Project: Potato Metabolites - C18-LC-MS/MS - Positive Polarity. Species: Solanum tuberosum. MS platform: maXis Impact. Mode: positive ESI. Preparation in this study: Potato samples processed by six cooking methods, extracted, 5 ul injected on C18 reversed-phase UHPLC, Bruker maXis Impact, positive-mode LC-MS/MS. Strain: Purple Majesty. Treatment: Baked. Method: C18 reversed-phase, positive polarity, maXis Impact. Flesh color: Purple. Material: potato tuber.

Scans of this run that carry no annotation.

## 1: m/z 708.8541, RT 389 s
120.080 75
165.102 39
183.114 27
183.146 17
213.086 19
216.100 21
226.082 30
227.064 16
229.117 100
230.119 18
241.083 17
244.092 80
258.109 47
276.132 60
326.170 57
327.174 31
328.181 20
357.177 38
358.134 50
369.139 14
375.184 21
397.246 26
425.238 32
440.212 27
505.235 19
522.256 24
539.283 15
683.298 17

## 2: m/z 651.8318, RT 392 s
118.086 20
120.079 94
163.062 15
183.112 28
183.151 20
209.057 20
211.143 18
226.081 40
229.118 51
230.120 18
233.164 19
241.078 22
244.091 29
276.133 44
323.132 17
326.169 100
327.170 22
328.187 15
357.180 28
375.189 22
397.242 26
425.235 29
464.759 19
504.242 16
534.217 17
538.323 20
552.238 16
569.251 21

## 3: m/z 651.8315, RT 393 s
86.098 34
102.058 32
118.088 36
120.081 42
121.084 21
127.052 20
129.108 21
145.057 24
165.103 32
183.111 45
187.110 21
216.098 21
229.119 45
230.113 21
244.095 24
261.162 21
276.138 21
295.139 33
326.170 100
327.169 29
328.188 23
397.244 21
405.172 20
423.189 25
425.242 51
426.243 26
569.254 24
622.024 24

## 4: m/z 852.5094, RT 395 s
84.081 5
101.069 9
110.103 5
116.070 7
122.062 6
129.100 5
136.077 11
148.079 6
170.097 5
172.038 5
187.144 11
201.084 6
201.115 5
203.064 5
217.093 9
301.129 6
413.208 5
437.320 5
560.933 4
613.333 5
693.353 5
710.133 5
751.339 5
820.742 4
850.486 5
850.589 5
850.940 5
852.507 100

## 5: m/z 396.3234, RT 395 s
95.048 8
98.096 10
112.987 8
119.053 6
122.101 5
139.079 7
144.054 6
168.977 6
169.037 6
175.150 6
185.009 5
197.103 7
200.070 6
203.011 6
203.178 5
219.104 6
232.988 7
235.105 5
239.067 6
250.067 7
269.109 5
304.194 6
315.160 5
333.174 5
351.180 7
369.211 5
390.813 5
396.324 100

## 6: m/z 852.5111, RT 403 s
84.048 8
120.081 17
136.079 10
147.041 7
166.082 6
167.034 7
185.128 6
227.102 6
229.117 12
233.174 6
244.087 7
258.110 7
261.148 7
276.127 9
276.150 8
326.174 8
357.179 7
388.141 8
405.181 12
448.741 5
456.159 6
561.312 5
641.344 7
721.342 8
738.451 6
782.345 7
843.900 6
852.508 100

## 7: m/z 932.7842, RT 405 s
84.043 10
106.046 9
131.083 14
138.064 10
145.053 16
207.111 11
213.086 12
213.167 11
213.248 10
218.142 11
242.112 15
244.098 10
260.195 11
317.065 100
372.160 10
440.090 10
473.230 10
474.322 10
479.105 16
498.254 10
666.683 11
721.289 12
771.216 15
772.205 12
806.451 10
891.186 10
914.552 10
929.325 10

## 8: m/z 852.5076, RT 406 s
116.079 6
120.082 6
120.101 6
142.942 5
175.126 5
177.058 5
197.130 5
200.154 5
201.091 7
202.114 5
213.090 6
213.163 5
229.120 5
259.125 5
289.110 5
367.177 5
393.704 6
424.214 6
447.213 5
502.213 6
512.738 5
518.287 5
622.014 5
653.020 5
713.869 5
764.707 5
836.884 7
852.510 100

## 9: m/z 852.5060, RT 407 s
116.068 7
120.078 6
127.086 5
133.084 5
137.081 5
145.051 5
155.075 5
157.100 5
166.105 5
171.108 5
217.139 5
229.119 5
261.010 8
278.101 5
286.138 5
304.177 4
346.136 5
463.304 5
546.281 5
553.134 5
575.302 5
622.052 5
647.822 6
657.453 5
684.996 4
844.523 4
850.481 7
852.509 100

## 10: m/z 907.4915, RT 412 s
118.085 51
120.081 69
165.103 28
183.108 31
185.127 50
213.163 25
214.112 23
229.117 100
241.083 27
258.105 51
276.133 89
298.211 66
326.170 43
357.174 63
358.138 30
358.163 38
375.189 29
389.220 27
397.277 23
405.174 38
426.235 27
440.214 23
522.252 63
540.288 45
589.825 27
640.360 26
754.404 34
813.448 24

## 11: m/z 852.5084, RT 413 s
86.097 9
116.074 5
129.068 6
136.075 6
141.108 6
143.120 5
170.989 5
232.054 6
251.100 6
286.107 5
330.174 6
361.027 5
401.224 6
412.202 6
488.068 5
488.745 5
496.255 5
619.777 5
644.024 5
648.404 6
669.463 5
692.191 5
696.634 5
721.342 5
761.933 5
838.225 5
850.483 8
852.508 100

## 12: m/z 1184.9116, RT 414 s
186.085 19
228.134 31
260.194 30
261.090 27
357.174 16
373.277 17
471.223 19
474.327 30
542.257 49
543.261 15
655.340 55
660.393 100
661.394 31
738.375 18
739.367 17
756.390 16
759.460 39
834.309 16
887.514 64
888.523 30
889.539 16
914.450 17
986.586 57
987.595 31
1099.672 48
1100.670 30
1105.454 16
1170.479 16

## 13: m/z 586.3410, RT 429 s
81.074 6
84.052 9
85.083 8
99.044 8
102.092 11
115.037 7
123.116 25
126.001 8
129.105 6
130.092 6
149.078 6
159.065 27
176.092 10
202.107 8
207.114 7
209.113 8
216.122 100
217.126 23
228.129 8
242.139 16
324.217 7
332.225 6
334.654 7
347.143 6
371.214 16
417.134 6
558.018 13
586.347 13

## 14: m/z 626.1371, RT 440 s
84.080 4
103.005 4
129.103 5
247.143 4
289.937 4
309.953 4
331.960 7
334.018 4
357.172 4
393.966 10
394.971 5
413.976 5
415.974 5
416.967 4
434.985 5
455.980 5
456.986 8
475.993 4
476.998 8
479.003 9
541.011 21
542.006 5
558.010 6
559.011 4
560.019 7
622.031 13
623.031 100
624.033 45

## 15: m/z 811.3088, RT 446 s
119.056 3
129.101 3
138.059 4
139.084 3
151.007 4
183.120 4
224.135 3
226.122 3
226.164 4
227.109 3
357.165 3
409.161 11
425.136 100
425.210 3
426.141 22
427.133 12
428.446 3
440.173 4
445.017 3
479.131 4
538.991 4
549.245 3
622.046 4
656.342 3
658.090 3
682.370 4
692.395 3
735.967 3

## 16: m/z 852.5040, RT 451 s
130.051 5
139.040 6
185.125 5
186.125 5
211.033 5
297.014 6
326.186 5
349.066 5
359.435 5
377.111 6
388.976 6
412.073 5
448.989 5
474.797 5
533.066 7
537.303 5
568.313 6
577.197 5
582.853 5
667.016 5
718.013 6
734.393 5
767.476 6
829.029 5
842.745 5
849.181 7
850.482 6
852.507 100

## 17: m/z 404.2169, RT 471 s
98.983 4
104.003 5
105.063 5
115.963 6
118.960 6
119.052 11
119.084 5
122.075 5
132.978 5
133.934 5
146.112 6
156.983 5
161.972 6
175.015 73
175.085 5
176.018 6
181.023 6
181.054 5
204.083 4
227.048 13
231.078 13
275.065 26
276.074 10
315.947 5
331.131 100
332.133 31
379.137 5
387.195 12

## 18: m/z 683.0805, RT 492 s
115.961 5
155.120 5
166.980 6
185.095 5
187.081 7
200.917 6
240.999 6
291.946 5
298.166 5
329.957 8
337.048 7
409.015 6
411.262 5
431.055 6
441.676 6
452.281 5
457.923 5
540.012 6
540.066 5
548.281 5
558.020 9
567.616 7
602.997 5
622.027 100
623.029 18
623.810 7
624.024 11
626.452 6

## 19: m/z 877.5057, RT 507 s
127.016 6
159.092 5
170.989 5
185.133 5
255.095 5
333.103 6
422.348 6
446.935 5
472.002 6
482.029 5
482.999 5
520.394 5
529.875 6
533.176 5
539.013 8
542.324 7
549.972 7
594.268 6
628.883 7
653.711 7
661.497 5
699.034 6
699.313 5
721.956 6
756.903 5
833.729 5
873.467 5
877.501 100

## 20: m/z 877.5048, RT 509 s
104.108 13
168.977 8
195.009 12
218.163 10
344.171 8
399.215 9
422.941 8
437.012 9
457.064 9
470.073 8
483.239 11
531.112 8
539.461 10
544.822 8
546.206 9
596.167 9
622.066 11
629.362 7
631.953 8
644.037 10
670.183 9
760.232 8
773.629 10
790.404 9
816.078 8
830.425 9
857.516 10
877.503 100

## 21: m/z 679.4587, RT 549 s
96.053 7
124.939 7
136.078 6
137.023 5
174.144 5
192.937 18
206.034 6
209.079 11
211.099 5
258.990 6
290.918 7
303.972 6
313.865 7
329.177 7
349.960 6
352.091 7
381.133 6
393.968 7
415.977 7
422.994 5
442.194 7
443.918 6
477.999 6
539.996 7
558.013 6
622.031 49
622.472 6
679.458 100

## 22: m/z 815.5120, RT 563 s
148.084 10
177.106 8
178.118 11
192.946 9
195.103 8
247.233 6
248.215 8
253.183 6
287.152 6
294.248 10
315.184 7
327.117 7
335.284 9
337.183 7
347.921 7
360.849 7
391.104 7
414.814 11
461.957 6
479.257 7
515.087 9
549.278 10
619.578 9
644.042 7
715.979 7
747.390 8
813.988 7
815.510 100

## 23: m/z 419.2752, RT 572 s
112.045 7
116.982 6
127.038 5
142.061 11
155.065 6
160.065 6
161.012 7
169.992 5
171.010 5
171.066 6
194.998 7
197.064 6
199.087 5
204.888 6
232.003 5
269.938 5
293.136 13
294.128 6
312.936 7
331.211 5
332.211 5
340.158 5
353.197 7
357.996 6
375.969 6
395.102 6
405.240 5
419.278 100

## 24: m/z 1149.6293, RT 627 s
117.001 2
162.076 12
163.085 3
249.301 2
261.037 14
262.257 2
280.265 2
298.276 3
437.060 3
552.498 100
553.500 41
554.509 7
598.141 18
599.141 3
1149.627 12

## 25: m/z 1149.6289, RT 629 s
129.035 5
133.047 5
162.075 22
261.037 29
263.226 5
263.302 4
280.265 9
298.281 8
299.271 5
338.110 5
534.491 4
535.487 4
552.498 100
553.386 5
553.499 48
554.507 15
555.509 4
556.426 4
598.139 26
599.141 7
626.363 4
676.136 4
794.515 6
970.532 4
970.646 4
999.791 4
1069.546 4
1149.628 24

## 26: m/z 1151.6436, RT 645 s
162.078 8
204.971 7
261.040 21
282.278 6
300.299 7
314.260 8
330.051 5
338.102 6
339.112 5
365.107 8
414.948 5
459.038 5
536.464 8
554.332 7
554.512 100
554.800 5
555.513 46
556.522 19
572.531 6
598.139 15
599.153 12
645.077 6
796.481 5
947.788 5
1094.017 5
1113.505 6
1137.606 5
1151.631 25

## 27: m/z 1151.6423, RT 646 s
126.055 14
139.845 7
162.074 25
171.085 6
177.061 6
261.037 24
281.263 5
282.273 8
300.287 15
356.999 6
398.949 5
407.132 6
440.181 6
536.495 9
554.511 100
554.610 5
554.669 5
555.518 28
556.527 27
572.501 6
575.569 7
598.133 11
620.118 11
755.962 9
785.755 5
795.057 5
1135.568 7
1151.636 25

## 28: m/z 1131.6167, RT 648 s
94.066 4
137.138 3
162.077 19
163.080 4
245.225 6
261.037 41
262.041 3
262.253 41
263.259 9
350.307 4
437.073 3
486.471 3
516.479 51
517.480 18
518.479 4
534.488 100
535.489 47
536.494 11
598.136 27
599.143 7
600.136 4
776.501 4
777.511 5
922.754 3
952.538 10
953.534 12
954.537 3
1131.617 26

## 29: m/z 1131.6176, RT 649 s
162.075 30
163.075 3
245.224 3
261.037 28
262.010 2
262.040 4
262.251 28
263.254 3
272.256 3
296.257 3
350.306 3
437.068 4
516.475 48
517.479 19
518.481 3
534.487 100
534.661 3
535.490 34
536.495 7
598.138 26
599.140 5
776.500 8
777.507 3
778.521 2
952.540 10
953.539 8
954.545 2
1131.618 27

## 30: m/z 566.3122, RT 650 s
80.974 5
82.064 7
93.079 5
94.067 6
95.086 6
97.099 6
98.991 17
109.033 6
119.085 8
127.037 9
127.059 8
144.067 22
162.077 24
163.062 8
245.229 7
246.236 9
261.036 17
262.252 100
262.310 7
263.257 24
278.267 5
282.276 9
296.264 8
310.315 6
350.303 7
498.468 8
516.473 33
517.486 11
